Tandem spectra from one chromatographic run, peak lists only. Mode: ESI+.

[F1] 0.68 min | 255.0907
# ProductMz	Intensity
84.0828	6
84.9610	7
98.9760	5
102.0554	5
110.0721	8
121.0388	6
123.0452	4
126.0526	10
135.0906	7
136.0742	7
139.0492	13
139.9999	6
146.0608	6
150.0667	10
163.1182	6
164.0766	7
174.0560	10
174.9831	5
178.0700	5
191.0767	5
196.0740	16
198.9318	11
210.0849	8
210.1178	5
216.9380	8
234.9520	100
235.9559	12
236.9496	11
244.0550	5
252.9600	13

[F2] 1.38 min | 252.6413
# ProductMz	Intensity
86.0981	3
119.0344	4
130.0869	3
137.0461	100
138.0505	9
146.0598	4
174.9855	3
198.9315	8
208.1029	3
216.9408	16
234.9508	90
235.9501	7
236.9502	5

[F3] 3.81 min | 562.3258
# ProductMz	Intensity
70.0676	11
86.0979	11
110.0716	4
116.0720	3
120.0813	23
130.0653	4
132.1028	3
136.0747	6
157.0968	12
159.0901	6
166.0589	3
169.1339	4
173.1319	5
185.0910	18
185.1654	3
187.0802	3
187.1082	13
201.1239	5
203.1022	4
207.1151	5
213.1247	4
215.1382	100
216.0961	4
216.1413	10
217.0801	3
217.1330	3
229.1173	7
233.1670	15
235.1075	4
261.1576	19
284.1612	6
302.1726	27
303.1720	5
348.1970	3
431.2266	4
560.2197	3

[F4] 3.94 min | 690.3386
# ProductMz	Intensity
86.0959	5
101.0730	5
116.0719	5
129.1015	4
136.0765	4
147.0815	3
155.0802	4
185.1639	4
187.1438	5
213.1233	100
214.1269	11
215.1382	5
229.1564	7
245.0953	4
248.0937	5
258.0981	4
281.0928	5
283.1105	4
301.1221	8
311.1087	7
319.1344	3
326.2088	5
329.1156	13
331.1492	3
343.1665	12
347.1258	11
394.1837	5
424.1918	10
440.2491	5
442.2048	9
467.2395	5
478.2270	5
589.3101	5
657.2498	3
687.2559	4
688.2732	4

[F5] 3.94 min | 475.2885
# ProductMz	Intensity
70.0661	23
84.0818	8
86.0980	34
110.0725	24
116.0742	6
120.0806	56
130.0638	8
130.0857	12
155.0849	7
156.0773	6
159.0927	15
172.1143	24
173.1278	16
175.0854	7
185.1657	8
187.1424	18
199.1803	11
200.1385	11
201.1175	8
213.1226	6
215.1378	16
217.1338	30
218.1463	6
219.1525	9
220.1532	8
227.1778	7
229.1545	100
230.1570	16
234.1239	13
236.1119	6
243.1341	10
247.1435	10
284.1219	10
354.1024	6
440.2512	7
473.2791	7

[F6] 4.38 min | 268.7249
# ProductMz	Intensity
72.0827	100
84.0823	32
91.0545	40
95.0854	35
100.0762	35
105.0700	61
106.0937	31
107.0853	44
112.0760	99
112.1125	31
119.0853	76
131.0850	54
133.1004	57
135.1172	31
140.1079	66
145.1018	45
147.1163	86
157.1015	59
159.1169	73
161.1313	55
168.1378	65
170.1399	32
171.1174	39
173.1328	47
178.1411	40
183.1143	32
185.1334	58
186.1531	33
199.1464	69
205.1656	34
209.1318	44
211.1469	40
213.1615	43
233.1971	83
239.1769	58
239.2120	42

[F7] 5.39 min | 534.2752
# ProductMz	Intensity
144.1014	2
201.1632	3
258.1065	6
355.2634	3
381.3107	3
399.3279	3
411.2219	7
429.2326	14
430.2404	3
445.2227	4
447.2431	51
448.2449	19
449.2468	5
463.2380	20
464.2409	5
465.2536	100
466.2533	27
467.2675	5
469.2473	3
481.2507	14
482.2499	3
483.2622	32
484.2654	11
493.2519	4
511.2580	21
512.2625	4
513.2521	2
529.2740	3
531.3198	5
531.3629	5
532.3662	6

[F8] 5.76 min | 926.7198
# ProductMz	Intensity
908.6994	1
923.0142	1
924.7035	2
926.7180	100

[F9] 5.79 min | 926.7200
# ProductMz	Intensity
923.0175	2
924.0182	1
924.6979	3
926.7192	100

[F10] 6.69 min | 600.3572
# ProductMz	Intensity
559.3301	8
560.3269	3
575.3273	3
577.3424	100
578.3439	36
579.3448	5
580.3510	2
595.3533	38
596.3534	12
597.3578	4

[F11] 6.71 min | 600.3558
# ProductMz	Intensity
559.3311	10
560.3292	3
575.2927	5
575.3351	4
577.3405	100
578.3449	36
579.3479	8
593.3326	2
595.3517	33
596.3560	16
597.3599	6

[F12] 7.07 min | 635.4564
# ProductMz	Intensity
261.1010	3
319.1954	3
337.2050	37
338.2074	8
355.2155	100
356.2177	21
357.2232	3
373.2268	7
635.4562	6

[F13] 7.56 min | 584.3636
# ProductMz	Intensity
543.3411	7
544.3452	3
561.3473	100
562.3503	37
563.3543	7
579.3552	36
580.3602	12
581.3723	2

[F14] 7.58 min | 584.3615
# ProductMz	Intensity
543.3376	4
544.3389	4
559.3319	3
561.3472	100
562.3493	37
563.3539	8
579.3585	40
580.3580	17

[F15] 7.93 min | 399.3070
# ProductMz	Intensity
84.9607	4
319.1972	4
337.2040	29
338.2082	6
397.2213	5
399.3077	100

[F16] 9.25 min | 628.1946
# ProductMz	Intensity
73.0489	10
91.0580	6
149.0445	9
167.0544	11
207.0291	4
223.0640	52
224.0644	12
225.0416	23
226.0442	5
227.0431	5
266.9991	8
281.0497	12
282.0562	4
285.0096	47
286.0087	10
287.0065	7
297.0836	4
298.0844	4
299.0611	58
300.0634	17
301.0594	6
303.0175	5
341.0194	6
355.0699	100
356.0689	36
357.0663	14
358.0719	5
359.0287	25
360.0293	11
361.0273	4
371.1008	24
372.1011	6
373.0831	9
429.0894	13
430.0890	4
445.1214	6

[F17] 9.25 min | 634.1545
# ProductMz	Intensity
91.0592	12
223.0631	15
224.0663	17
226.9534	8
227.0379	14
299.0624	9
300.0655	10
301.0633	10
302.0624	10
355.0603	13
356.0690	17
357.0686	25
358.0692	35
359.0661	20
360.0351	12
362.0198	11
373.1031	10
634.1525	100

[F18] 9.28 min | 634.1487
# ProductMz	Intensity
225.0603	13
285.0160	12
300.0746	16
301.0573	18
356.0703	18
357.0663	23
358.0737	26
359.0597	11
361.0223	12
374.0982	13
631.4212	12
634.1514	100

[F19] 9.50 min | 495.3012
# ProductMz	Intensity
158.9666	5
184.8867	10
495.2962	100

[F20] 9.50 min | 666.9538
# ProductMz	Intensity
87.0455	100
203.1283	40
599.4276	40
646.4222	26

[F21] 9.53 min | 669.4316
# ProductMz	Intensity
87.0438	15
200.1272	4
203.1275	4
599.4248	6
600.4246	5
646.4310	6
646.9329	5
649.4062	5
669.4310	100

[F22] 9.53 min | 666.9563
# ProductMz	Intensity
87.0442	100
599.4206	76
600.4252	40
646.4231	42

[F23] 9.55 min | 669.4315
# ProductMz	Intensity
87.0448	14
203.1284	4
599.4259	7
646.4289	5
646.9284	5
669.4316	100

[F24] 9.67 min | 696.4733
# ProductMz	Intensity
87.0448	100
200.1220	26
675.4529	52
675.9498	43

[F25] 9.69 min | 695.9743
# ProductMz	Intensity
87.0462	100
675.4578	29
675.9501	27

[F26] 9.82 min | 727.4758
# ProductMz	Intensity
81.0312	4
87.0454	15
145.0869	3
200.1217	3
261.1767	3
591.3762	3
704.4724	5
724.8319	4
725.1445	7
725.3917	3
725.4840	5
725.8284	4
727.4745	100

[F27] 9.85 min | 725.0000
# ProductMz	Intensity
87.0454	100
88.0492	32
117.0918	29
145.0837	30
175.1307	22
200.1213	23
203.1275	30
533.3289	23
707.4697	22

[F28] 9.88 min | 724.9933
# ProductMz	Intensity
87.0466	100
117.0896	28
200.1211	38
203.1281	57
704.9798	28

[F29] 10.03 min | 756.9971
# ProductMz	Intensity
87.0449	14
203.1275	5
417.2487	3
733.4897	3
754.5851	10
756.9942	100

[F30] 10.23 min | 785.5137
# ProductMz	Intensity
87.0452	23
203.1257	15
467.8028	4
505.3203	4
525.3506	5
782.1937	8
783.1924	10
783.5435	22
783.8773	26
785.5173	100

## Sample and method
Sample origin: Mus musculus
MS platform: maXis
Study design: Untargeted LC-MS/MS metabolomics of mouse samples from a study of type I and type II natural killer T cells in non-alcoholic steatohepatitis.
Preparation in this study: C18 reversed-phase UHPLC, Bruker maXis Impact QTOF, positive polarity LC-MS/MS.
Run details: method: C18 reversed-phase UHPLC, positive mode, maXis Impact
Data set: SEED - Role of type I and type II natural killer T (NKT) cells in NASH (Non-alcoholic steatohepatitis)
